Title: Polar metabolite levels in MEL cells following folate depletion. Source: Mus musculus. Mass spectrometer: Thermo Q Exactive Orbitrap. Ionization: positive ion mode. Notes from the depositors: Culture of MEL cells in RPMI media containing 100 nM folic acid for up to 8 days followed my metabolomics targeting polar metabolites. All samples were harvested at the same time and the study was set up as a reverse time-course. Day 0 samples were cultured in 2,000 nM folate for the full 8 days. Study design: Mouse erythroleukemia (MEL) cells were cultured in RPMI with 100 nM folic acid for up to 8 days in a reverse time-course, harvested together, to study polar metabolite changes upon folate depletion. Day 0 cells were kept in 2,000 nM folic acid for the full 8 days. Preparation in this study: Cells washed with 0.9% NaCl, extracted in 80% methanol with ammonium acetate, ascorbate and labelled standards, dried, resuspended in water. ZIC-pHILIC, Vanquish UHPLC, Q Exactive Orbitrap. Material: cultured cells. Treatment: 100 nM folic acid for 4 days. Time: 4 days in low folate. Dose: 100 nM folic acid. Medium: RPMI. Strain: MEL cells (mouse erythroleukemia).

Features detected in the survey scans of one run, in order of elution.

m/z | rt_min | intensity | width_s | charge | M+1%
181.083 | 10.27 | 1.6e5 | 16 | - | -
337.040 | 10.27 | 1.6e5 | 11 | - | -
112.051 | 10.27 | 1.5e5 | 25 | - | -
791.154 | 10.27 | 1.4e5 | 9 | - | -
637.136 | 10.27 | 1.4e5 | 14 | - | -
164.055 | 10.27 | 1.3e5 | 11 | - | -
172.072 | 10.27 | 1.2e5 | 11 | - | -
186.197 | 10.27 | 1.1e5 | 55 | - | -
761.586 | 10.27 | 1.0e5 | 21 | - | -
464.373 | 10.27 | 7.9e4 | 51 | - | -
813.683 | 10.27 | 7.8e4 | 11 | - | -
322.017 | 10.27 | 7.0e4 | 14 | - | -
275.053 | 10.27 | 7.0e4 | 11 | - | -
273.119 | 10.27 | 6.8e4 | 11 | - | -
468.389 | 10.27 | 6.0e4 | 11 | - | -
255.047 | 10.27 | 5.7e4 | 9 | - | -
350.326 | 10.27 | 5.6e4 | 7 | - | -
432.387 | 10.27 | 5.5e4 | 9 | - | -
325.043 | 10.29 | 2.1e5 | 18 | - | -
166.071 | 10.31 | 7.8e5 | 18 | - | -
422.036 | 10.31 | 7.7e5 | 13 | 1 | 11
405.009 | 10.31 | 6.6e5 | 13 | 1 | 12
205.082 | 10.31 | 5.7e5 | 14 | - | -
144.066 | 10.31 | 3.9e5 | 18 | - | -
130.159 | 10.31 | 3.9e5 | 222 | - | -
190.107 | 10.31 | 3.8e5 | 202 | - | -
168.065 | 10.31 | 3.1e5 | 14 | - | -
274.092 | 10.31 | 2.8e5 | 11 | 1 | 13
273.253 | 10.31 | 2.5e5 | 257 | - | -
167.154 | 10.31 | 2.1e5 | 120 | - | -
646.042 | 10.31 | 1.9e5 | 14 | - | -
187.080 | 10.31 | 1.3e5 | 16 | - | -
746.384 | 10.31 | 1.3e5 | 9 | - | -
126.055 | 10.31 | 1.3e5 | 18 | - | -
653.146 | 10.31 | 1.2e5 | 11 | - | -
732.553 | 10.31 | 1.0e5 | 9 | - | -
332.156 | 10.31 | 1.0e5 | 15 | - | -
313.175 | 10.31 | 8.0e4 | 23 | - | -
275.135 | 10.31 | 6.7e4 | 7 | - | -
252.108 | 10.31 | 6.4e4 | 7 | - | -
288.253 | 10.31 | 5.9e4 | 11 | - | -
292.103 | 10.33 | 1.9e5 | 15 | 1 | 25
98.984 | 10.35 | 2.9e5 | 23 | - | -
158.154 | 10.35 | 1.9e5 | 534 | - | -
652.053 | 10.35 | 1.6e5 | 21 | - | -
188.032 | 10.35 | 1.4e5 | 11 | - | -
70.065 | 10.35 | 9.7e4 | 25 | - | -
746.604 | 10.35 | 8.0e4 | 25 | - | -
230.140 | 10.35 | 8.0e4 | 37 | - | -
460.269 | 10.35 | 7.1e4 | 67 | - | -
124.041 | 10.35 | 6.8e4 | 9 | - | -
319.125 | 10.35 | 5.6e4 | 11 | - | -
171.005 | 10.38 | 4.1e5 | 16 | - | -
868.137 | 10.38 | 2.4e5 | 14 | - | -
436.342 | 10.38 | 1.7e5 | 522 | - | -
173.021 | 10.38 | 1.4e5 | 11 | - | -
257.153 | 10.38 | 1.2e5 | 6 | - | -
192.987 | 10.38 | 9.4e4 | 9 | - | -
616.073 | 10.38 | 8.3e4 | 9 | - | -
434.573 | 10.38 | 7.0e4 | 7 | - | -
155.107 | 10.38 | 6.5e4 | 18 | - | -
308.109 | 10.38 | 6.4e4 | 7 | - | -
191.066 | 10.42 | 5.9e5 | 14 | - | -
282.035 | 10.42 | 3.2e5 | 11 | - | -
258.662 | 10.42 | 1.8e5 | 29 | - | -
242.042 | 10.42 | 1.5e5 | 9 | - | -
308.109 | 10.42 | 6.8e4 | 22 | - | -
319.222 | 10.46 | 7.5e5 | 37 | - | -
276.119 | 10.46 | 5.4e5 | 14 | 1 | 11
365.113 | 10.46 | 3.1e5 | 14 | 1 | 18
493.108 | 10.46 | 9.1e4 | 11 | - | -
192.080 | 10.46 | 7.7e4 | 11 | - | -
263.106 | 10.46 | 6.0e4 | 24 | 1 | 18
184.140 | 10.46 | 5.9e4 | 11 | - | -
387.094 | 10.48 | 1.2e5 | 13 | - | -
442.185 | 10.48 | 7.2e4 | 11 | - | -
346.047 | 10.50 | 1.2e5 | 16 | - | -
262.151 | 10.50 | 1.1e5 | 10 | - | -
245.233 | 10.50 | 7.1e4 | 16 | - | -
814.145 | 10.50 | 6.7e4 | 11 | - | -
232.094 | 10.50 | 6.6e4 | 18 | - | -
492.008 | 10.52 | 1.8e5 | 14 | 1 | 9
307.161 | 10.52 | 1.7e5 | 16 | - | -
347.167 | 10.52 | 9.2e4 | 11 | - | -
332.076 | 10.52 | 5.9e4 | 14 | 1 | 17
297.084 | 10.54 | 1.7e5 | 10 | - | -
513.977 | 10.54 | 1.5e5 | 11 | 1 | 13
255.009 | 10.54 | 1.5e5 | 15 | - | -
204.134 | 10.54 | 1.5e5 | 11 | - | -
245.038 | 10.54 | 1.1e5 | 18 | - | -
235.056 | 10.54 | 1.0e5 | 18 | - | -
298.079 | 10.54 | 8.9e4 | 18 | - | -
236.998 | 10.54 | 8.5e4 | 11 | - | -
950.189 | 10.54 | 6.7e4 | 11 | - | -
234.145 | 10.54 | 6.5e4 | 9 | - | -
227.175 | 10.54 | 6.3e4 | 35 | - | -
475.215 | 10.55 | 6.5e4 | 11 | - | -
303.177 | 10.55 | 5.5e4 | 9 | - | -
241.031 | 10.57 | 4.5e5 | 16 | - | -
249.045 | 10.57 | 4.1e5 | 14 | - | -
137.046 | 10.57 | 3.3e5 | 16 | - | -
232.140 | 10.57 | 3.2e5 | 12 | - | -
210.061 | 10.57 | 2.4e5 | 30 | - | -
235.092 | 10.57 | 2.4e5 | 25 | - | -
371.036 | 10.57 | 2.1e5 | 11 | 1 | 7
187.071 | 10.57 | 2.1e5 | 16 | - | -
320.226 | 10.57 | 1.2e5 | 21 | - | -
259.164 | 10.57 | 9.2e4 | 13 | - | -
234.077 | 10.57 | 9.1e4 | 18 | - | -
156.987 | 10.57 | 8.0e4 | 14 | - | -
275.171 | 10.57 | 6.8e4 | 11 | - | -
415.042 | 10.57 | 6.7e4 | 53 | - | -
251.034 | 10.57 | 6.6e4 | 15 | - | -
330.263 | 10.57 | 6.5e4 | 205 | - | -
208.044 | 10.61 | 1.7e5 | 14 | - | -
142.026 | 10.61 | 1.3e5 | 16 | - | -
231.026 | 10.61 | 1.3e5 | 18 | - | -
261.155 | 10.61 | 1.2e5 | 9 | - | -
289.162 | 10.61 | 1.0e5 | 12 | - | -
304.161 | 10.61 | 6.8e4 | 9 | - | -
410.170 | 10.61 | 6.6e4 | 12 | - | -
233.027 | 10.61 | 6.2e4 | 16 | - | -
447.208 | 10.61 | 5.5e4 | 12 | - | -
141.051 | 10.61 | 5.5e4 | 23 | - | -
293.084 | 10.63 | 6.6e4 | 12 | - | -
262.103 | 10.65 | 5.8e5 | 26 | - | -
186.062 | 10.65 | 3.4e5 | 14 | - | -
192.050 | 10.65 | 2.9e5 | 55 | - | -
314.074 | 10.65 | 2.5e5 | 12 | - | -
706.082 | 10.65 | 2.5e5 | 37 | - | -
706.226 | 10.65 | 2.1e5 | 14 | - | -
706.369 | 10.65 | 1.5e5 | 37 | - | -
213.016 | 10.65 | 1.3e5 | 14 | - | -
617.697 | 10.65 | 1.2e5 | 23 | - | -
139.050 | 10.65 | 1.2e5 | 530 | - | -
253.008 | 10.65 | 1.1e5 | 15 | - | -
708.512 | 10.65 | 1.0e5 | 48 | - | -
141.041 | 10.65 | 9.9e4 | 16 | - | -
409.112 | 10.65 | 9.6e4 | 16 | - | -
706.511 | 10.65 | 8.1e4 | 28 | - | -
276.155 | 10.65 | 7.8e4 | 7 | - | -
261.144 | 10.65 | 7.4e4 | 10 | - | -
180.087 | 10.65 | 7.4e4 | 39 | - | -
461.199 | 10.65 | 7.1e4 | 9 | - | -
246.133 | 10.65 | 6.6e4 | 197 | - | -
155.107 | 10.65 | 6.3e4 | 25 | - | -
114.055 | 10.65 | 6.0e4 | 30 | - | -
116.053 | 10.65 | 5.7e4 | 30 | - | -
143.040 | 10.65 | 5.6e4 | 16 | - | -
171.186 | 10.65 | 5.6e4 | 28 | - | -
221.077 | 10.69 | 7.0e5 | 14 | - | -
338.076 | 10.69 | 4.3e5 | 12 | 1 | 9
617.948 | 10.69 | 3.5e5 | 35 | - | -
618.073 | 10.69 | 2.9e5 | 28 | - | -
270.064 | 10.69 | 2.6e5 | 14 | 1 | 10
172.116 | 10.69 | 2.1e5 | 255 | - | -
705.939 | 10.69 | 2.0e5 | 18 | - | -
97.028 | 10.69 | 1.2e5 | 18 | - | -
248.053 | 10.69 | 1.1e5 | 18 | - | -
210.076 | 10.69 | 9.1e4 | 25 | - | -
329.156 | 10.69 | 8.6e4 | 9 | - | -
148.097 | 10.69 | 6.9e4 | 39 | - | -
140.126 | 10.69 | 6.7e4 | 35 | - | -
198.112 | 10.69 | 6.4e4 | 23 | - | -
274.071 | 10.69 | 6.3e4 | 9 | - | -
149.013 | 10.69 | 5.8e4 | 21 | - | -
442.086 | 10.69 | 5.8e4 | 18 | - | -
145.050 | 10.73 | 2.5e5 | 14 | - | -
158.081 | 10.73 | 6.6e4 | 93 | - | -
262.907 | 10.73 | 5.9e4 | 16 | - | -
319.161 | 10.73 | 5.6e4 | 14 | - | -
521.993 | 10.75 | 6.0e4 | 16 | - | -
237.108 | 10.77 | 5.2e5 | 48 | - | -
283.019 | 10.77 | 5.1e5 | 18 | - | -
203.007 | 10.77 | 3.3e5 | 30 | - | -
278.063 | 10.77 | 3.3e5 | 22 | - | -
253.103 | 10.77 | 2.3e5 | 18 | - | -
504.966 | 10.77 | 2.2e5 | 14 | 1 | 27
142.948 | 10.77 | 2.1e5 | 18 | - | -
218.984 | 10.77 | 1.8e5 | 30 | - | -
268.103 | 10.77 | 1.5e5 | 20 | 1 | 5
196.082 | 10.77 | 1.2e5 | 16 | - | -
255.118 | 10.77 | 8.9e4 | 15 | - | -
286.117 | 10.77 | 7.6e4 | 41 | - | -
212.032 | 10.77 | 7.2e4 | 12 | - | -
414.884 | 10.77 | 7.0e4 | 12 | - | -
158.118 | 10.77 | 6.5e4 | 28 | - | -
179.991 | 10.77 | 6.5e4 | 14 | - | -
300.983 | 10.77 | 6.2e4 | 9 | - | -
402.977 | 10.77 | 5.9e4 | 16 | - | -
161.980 | 10.77 | 5.8e4 | 25 | - | -
298.993 | 10.77 | 5.6e4 | 16 | - | -
306.095 | 10.79 | 3.0e5 | 16 | 1 | 10
500.023 | 10.79 | 2.2e5 | 13 | 1 | 14
482.997 | 10.79 | 1.2e5 | 14 | - | -
248.087 | 10.81 | 2.9e5 | 14 | - | -
176.961 | 10.81 | 2.8e5 | 16 | - | -
109.028 | 10.81 | 2.5e5 | 16 | - | -
207.005 | 10.81 | 1.7e5 | 14 | - | -
275.934 | 10.81 | 6.4e4 | 12 | - | -
380.131 | 10.84 | 2.1e5 | 12 | 1 | 9
854.122 | 10.84 | 1.3e5 | 14 | - | -
263.053 | 10.84 | 9.1e4 | 14 | - | -
245.057 | 10.84 | 6.8e4 | 9 | - | -
357.055 | 10.86 | 4.4e5 | 12 | 1 | 10
388.030 | 10.86 | 1.5e5 | 14 | - | -
617.822 | 10.88 | 2.4e5 | 39 | - | -
618.199 | 10.88 | 2.1e5 | 32 | - | -
171.005 | 10.88 | 1.1e5 | 12 | - | -
631.149 | 10.88 | 1.0e5 | 12 | - | -
285.200 | 10.88 | 7.5e4 | 51 | - | -
217.191 | 10.88 | 6.4e4 | 35 | - | -
746.098 | 10.92 | 1.5e5 | 14 | - | -
203.053 | 10.92 | 1.3e5 | 14 | - | -
226.128 | 10.92 | 1.1e5 | 9 | - | -
419.106 | 10.92 | 6.6e4 | 43 | - | -
152.071 | 10.92 | 5.9e4 | 14 | - | -
127.039 | 10.92 | 5.6e4 | 21 | - | -
432.129 | 10.94 | 1.5e5 | 13 | 1 | 10
260.197 | 10.96 | 5.2e5 | 16 | 1 | 14
198.097 | 10.96 | 2.3e5 | 16 | - | -
725.926 | 10.96 | 1.9e5 | 11 | - | -
225.016 | 10.96 | 1.9e5 | 16 | - | -
313.029 | 10.96 | 1.7e5 | 11 | - | -
618.324 | 10.96 | 1.6e5 | 35 | - | -
290.063 | 10.96 | 8.7e4 | 11 | - | -
342.103 | 10.96 | 8.6e4 | 14 | - | -
150.113 | 10.96 | 8.6e4 | 37 | - | -
308.076 | 10.96 | 6.7e4 | 11 | - | -
389.130 | 10.96 | 6.3e4 | 11 | - | -
237.196 | 10.96 | 6.0e4 | 28 | - | -
447.067 | 10.98 | 1.6e5 | 11 | - | -
336.105 | 10.98 | 7.8e4 | 18 | - | -
237.016 | 11.00 | 3.2e5 | 16 | - | -
219.005 | 11.00 | 2.9e5 | 14 | - | -
663.994 | 11.00 | 1.3e5 | 9 | - | -
444.101 | 11.00 | 1.1e5 | 30 | - | -
262.139 | 11.00 | 1.1e5 | 11 | - | -
649.930 | 11.00 | 1.0e5 | 11 | - | -
318.082 | 11.00 | 7.1e4 | 13 | - | -
136.931 | 11.00 | 5.8e4 | 28 | - | -
260.044 | 11.02 | 1.7e5 | 10 | - | -
262.050 | 11.04 | 5.2e5 | 29 | - | -
230.042 | 11.04 | 4.7e5 | 16 | - | -
532.974 | 11.04 | 4.2e5 | 14 | - | -
291.047 | 11.04 | 1.8e5 | 15 | - | -
230.066 | 11.04 | 1.6e5 | 11 | - | -
643.926 | 11.04 | 1.3e5 | 14 | - | -
244.066 | 11.04 | 1.2e5 | 14 | - | -
790.001 | 11.04 | 1.0e5 | 9 | - | -
329.005 | 11.04 | 9.7e4 | 197 | - | -
228.232 | 11.04 | 8.5e4 | 235 | - | -
611.976 | 11.04 | 7.4e4 | 18 | - | -
820.011 | 11.04 | 7.4e4 | 9 | - | -
344.206 | 11.04 | 7.3e4 | 80 | - | -
301.071 | 11.04 | 7.1e4 | 9 | - | -
254.175 | 11.04 | 6.1e4 | 28 | - | -
507.952 | 11.05 | 1.1e5 | 16 | - | -
551.954 | 11.07 | 7.9e5 | 18 | 1 | 23
97.991 | 11.07 | 7.0e5 | 18 | - | -
123.040 | 11.07 | 6.8e5 | 18 | 1 | 13
794.059 | 11.07 | 3.7e5 | 11 | - | -
553.061 | 11.07 | 3.0e5 | 16 | - | -
816.027 | 11.07 | 2.5e5 | 11 | - | -
560.925 | 11.07 | 2.3e5 | 14 | - | -
399.250 | 11.07 | 2.2e5 | 202 | - | -
567.969 | 11.07 | 1.9e5 | 18 | - | -
304.161 | 11.07 | 1.7e5 | 13 | - | -
177.958 | 11.07 | 1.6e5 | 32 | - | -
567.930 | 11.07 | 1.4e5 | 18 | - | -
563.960 | 11.07 | 1.1e5 | 11 | - | -
530.015 | 11.07 | 9.7e4 | 15 | - | -
127.000 | 11.07 | 9.7e4 | 14 | - | -
575.030 | 11.07 | 8.7e4 | 16 | - | -
286.003 | 11.07 | 8.6e4 | 11 | - | -
164.067 | 11.07 | 8.3e4 | 51 | - | -
590.987 | 11.07 | 8.2e4 | 14 | - | -
786.599 | 11.07 | 7.8e4 | 23 | - | -
935.029 | 11.07 | 7.6e4 | 9 | - | -
370.098 | 11.07 | 7.3e4 | 10 | - | -
450.004 | 11.07 | 7.1e4 | 11 | - | -
518.987 | 11.07 | 6.9e4 | 9 | - | -
141.051 | 11.07 | 6.9e4 | 9 | - | -
269.211 | 11.07 | 6.6e4 | 75 | - | -
255.027 | 11.07 | 6.1e4 | 19 | - | -
530.026 | 11.07 | 6.0e4 | 9 | - | -
670.945 | 11.07 | 5.7e4 | 9 | - | -
491.032 | 11.07 | 5.6e4 | 16 | - | -
346.124 | 11.09 | 1.9e5 | 15 | - | -
276.155 | 11.09 | 1.9e5 | 14 | - | -
533.976 | 11.09 | 1.0e5 | 13 | - | -
269.053 | 11.09 | 6.9e4 | 13 | - | -
338.341 | 11.11 | 6.7e5 | 156 | 1 | 23
205.082 | 11.11 | 5.7e5 | 14 | 1 | 10
186.016 | 11.11 | 3.4e5 | 11 | - | -
423.118 | 11.11 | 2.8e5 | 10 | - | -
525.030 | 11.11 | 2.7e5 | 13 | 1 | 9
309.045 | 11.11 | 2.7e5 | 14 | - | -
82.014 | 11.11 | 2.4e5 | 16 | - | -
347.167 | 11.11 | 1.9e5 | 7 | - | -
601.952 | 11.11 | 1.5e5 | 14 | - | -
649.972 | 11.11 | 1.3e5 | 14 | - | -
463.097 | 11.11 | 1.1e5 | 6 | - | -
97.027 | 11.11 | 9.7e4 | 18 | - | -
948.709 | 11.11 | 9.6e4 | 9 | - | -
533.999 | 11.11 | 9.2e4 | 17 | - | -
359.085 | 11.11 | 9.0e4 | 8 | - | -
300.201 | 11.11 | 9.0e4 | 124 | - | -
419.036 | 11.11 | 8.8e4 | 9 | - | -
507.697 | 11.11 | 8.6e4 | 11 | - | -
706.003 | 11.11 | 8.4e4 | 16 | - | -
366.037 | 11.11 | 8.0e4 | 9 | - | -
608.946 | 11.11 | 7.7e4 | 11 | - | -
227.175 | 11.11 | 6.8e4 | 51 | - | -
261.108 | 11.11 | 6.1e4 | 14 | - | -
344.085 | 11.11 | 6.0e4 | 11 | - | -
139.018 | 11.15 | 3.0e5 | 23 | - | -
912.004 | 11.15 | 1.5e5 | 14 | - | -
176.038 | 11.15 | 9.6e4 | 14 | - | -
241.059 | 11.15 | 6.3e4 | 130 | - | -
337.171 | 11.15 | 6.2e4 | 11 | - | -
508.317 | 11.15 | 5.8e4 | 9 | - | -
426.091 | 11.17 | 6.0e4 | 9 | - | -
178.950 | 11.19 | 3.1e5 | 14 | - | -
567.061 | 11.19 | 3.1e5 | 16 | - | -
441.110 | 11.19 | 2.9e5 | 13 | - | -
328.019 | 11.19 | 2.5e5 | 13 | - | -
737.993 | 11.19 | 1.7e5 | 14 | - | -
97.029 | 11.19 | 1.6e5 | 16 | - | -
274.014 | 11.19 | 1.5e5 | 13 | - | -
286.079 | 11.19 | 1.3e5 | 14 | - | -
356.243 | 11.19 | 6.3e4 | 97 | - | -
136.022 | 11.19 | 6.3e4 | 39 | - | -
589.045 | 11.23 | 4.4e5 | 16 | 1 | 15
247.093 | 11.23 | 2.1e5 | 28 | - | -
213.016 | 11.23 | 6.2e4 | 18 | - | -
285.199 | 11.24 | 7.4e4 | 42 | - | -
450.019 | 11.24 | 7.0e4 | 28 | - | -
372.544 | 11.26 | 5.0e5 | 12 | 2 | 27
319.113 | 11.26 | 3.4e5 | 13 | 1 | 15
364.171 | 11.26 | 2.1e5 | 14 | 1 | 18
257.153 | 11.26 | 1.8e5 | 25 | - | -
428.107 | 11.26 | 1.5e5 | 8 | - | -
431.384 | 11.26 | 1.4e5 | 173 | - | -
428.275 | 11.26 | 1.0e5 | 110 | - | -
426.991 | 11.26 | 9.9e4 | 14 | - | -
319.160 | 11.26 | 9.8e4 | 10 | - | -
226.055 | 11.26 | 9.1e4 | 28 | - | -
155.107 | 11.26 | 7.2e4 | 180 | - | -
185.165 | 11.26 | 7.1e4 | 35 | - | -
230.139 | 11.26 | 6.3e4 | 175 | - | -
103.955 | 11.26 | 5.9e4 | 37 | - | -
332.974 | 11.26 | 5.8e4 | 12 | - | -
344.108 | 11.26 | 5.6e4 | 18 | - | -
437.133 | 11.28 | 7.5e4 | 22 | 1 | 15
708.512 | 11.30 | 8.9e4 | 84 | - | -
198.112 | 11.30 | 7.6e4 | 189 | - | -
173.056 | 11.30 | 7.4e4 | 12 | - | -
237.196 | 11.30 | 6.5e4 | 188 | - | -
538.083 | 11.30 | 6.0e4 | 12 | - | -
350.155 | 11.32 | 2.8e5 | 12 | 1 | 14
303.047 | 11.32 | 2.4e5 | 18 | - | -
364.065 | 11.32 | 1.5e5 | 13 | 1 | 10
305.097 | 11.34 | 2.5e5 | 12 | - | -
320.073 | 11.34 | 2.4e5 | 13 | - | -
321.057 | 11.34 | 7.1e4 | 10 | - | -
252.993 | 11.34 | 6.6e4 | 9 | - | -
167.081 | 11.34 | 6.3e4 | 39 | - | -
120.065 | 11.34 | 5.5e4 | 40 | - | -
253.103 | 11.36 | 8.2e4 | 25 | - | -
237.108 | 11.38 | 2.5e5 | 40 | - | -
790.002 | 11.38 | 6.9e4 | 12 | - | -
164.128 | 11.38 | 6.8e4 | 40 | - | -
420.332 | 11.40 | 9.5e4 | 170 | - | -
207.005 | 11.42 | 6.9e5 | 14 | - | -
362.119 | 11.42 | 4.0e5 | 13 | 1 | 16
449.077 | 11.42 | 3.3e5 | 12 | 1 | 18
306.094 | 11.42 | 2.5e5 | 12 | 1 | 11
98.984 | 11.42 | 2.4e5 | 14 | - | -
177.050 | 11.42 | 2.2e5 | 14 | - | -
333.058 | 11.42 | 2.1e5 | 21 | - | -
521.066 | 11.42 | 1.8e5 | 9 | 1 | 12
289.114 | 11.42 | 1.7e5 | 15 | - | -
430.098 | 11.42 | 1.7e5 | 12 | - | -
175.144 | 11.42 | 1.5e5 | 16 | - | -
453.083 | 11.42 | 1.1e5 | 12 | - | -
284.053 | 11.42 | 1.1e5 | 10 | - | -
260.053 | 11.42 | 1.1e5 | 13 | - | -
481.275 | 11.42 | 1.0e5 | 26 | 1 | 29
543.049 | 11.42 | 1.0e5 | 8 | - | -
298.992 | 11.42 | 9.5e4 | 13 | - | -
134.045 | 11.42 | 9.1e4 | 26 | - | -
366.069 | 11.42 | 8.7e4 | 14 | - | -
256.175 | 11.42 | 8.2e4 | 52 | - | -
286.117 | 11.42 | 8.0e4 | 43 | - | -
768.033 | 11.42 | 7.3e4 | 9 | - | -
222.108 | 11.42 | 6.9e4 | 9 | - | -
109.028 | 11.42 | 6.7e4 | 9 | - | -
340.010 | 11.42 | 5.5e4 | 12 | - | -
140.995 | 11.46 | 2.0e5 | 16 | - | -
